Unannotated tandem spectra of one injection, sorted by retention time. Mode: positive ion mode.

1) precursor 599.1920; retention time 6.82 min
m/z 149.0231|60 207.0581|26 207.0667|83 264.0706|100 265.1038|59 394.2966|27 471.2728|25 479.1425|48 479.1689|49 592.2621|29

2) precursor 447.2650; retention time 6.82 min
m/z 99.0421|36 149.0221|77 149.0304|75 153.0468|81 207.0666|100 215.1916|35 267.1695|31 304.2167|36 349.1542|36 431.1464|32

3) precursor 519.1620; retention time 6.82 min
m/z 112.1145|8 149.0231|15 207.0636|14 207.0739|7 265.1085|35 266.1096|9 305.1026|100 306.1018|13 313.1289|10 313.1421|8

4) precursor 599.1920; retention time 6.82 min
m/z 207.0562|22 229.0497|30 265.0952|35 265.1073|100 335.1092|26 375.1475|23 465.1628|20 479.1516|41 517.1974|23 569.3525|31

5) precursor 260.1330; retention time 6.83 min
m/z 105.0349|100 106.0411|5 115.0562|15 133.0636|38 133.0729|10 134.0699|5 161.0602|80 162.0641|17 216.1843|5 243.8982|7

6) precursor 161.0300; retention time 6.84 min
m/z 77.0391|47 89.0364|6 103.0778|5 105.0333|58 105.0735|6 115.0540|100 116.0549|29 133.1067|6 143.0452|9 143.0555|12

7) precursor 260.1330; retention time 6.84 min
m/z 77.0388|8 105.0322|73 105.0398|10 115.0524|17 115.0596|13 133.0652|78 161.0591|100 162.0634|14 176.1462|8 179.1549|11

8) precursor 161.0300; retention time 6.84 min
m/z 77.0389|57 89.0400|14 89.0444|9 105.0355|67 105.0713|17 115.0482|35 115.0566|100 116.0607|12 121.0709|16 143.0468|12

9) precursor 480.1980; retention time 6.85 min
m/z 98.0250|17 116.0333|11 149.0267|53 156.0693|10 180.1017|32 207.0656|100 238.1448|16 256.1481|26 256.1584|37 265.1080|12

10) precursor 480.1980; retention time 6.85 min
m/z 98.0228|11 98.0304|8 149.0232|52 180.1022|25 198.1128|17 207.0654|100 208.0690|10 238.1470|16 256.1549|74 265.1023|8

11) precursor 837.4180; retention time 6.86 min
m/z 454.1149|4 494.2736|3 631.8420|2 664.5108|2 672.2551|2 694.3152|2 776.3125|4 807.2150|3 835.0992|2 837.4200|100

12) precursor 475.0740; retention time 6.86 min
m/z 112.1114|23 149.0202|31 207.0647|35 209.1645|27 229.0403|29 251.0292|31 265.1128|35 297.1268|35 359.0088|57 417.0504|100

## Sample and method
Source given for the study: cover crops
Study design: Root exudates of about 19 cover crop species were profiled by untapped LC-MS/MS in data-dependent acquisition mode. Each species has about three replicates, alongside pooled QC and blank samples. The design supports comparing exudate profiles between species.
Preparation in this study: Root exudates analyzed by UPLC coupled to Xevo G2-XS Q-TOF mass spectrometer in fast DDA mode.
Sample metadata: material: root exudate
Project: CoverCrop RootExudates LCMS/MS DDA
Keywords: cover crops
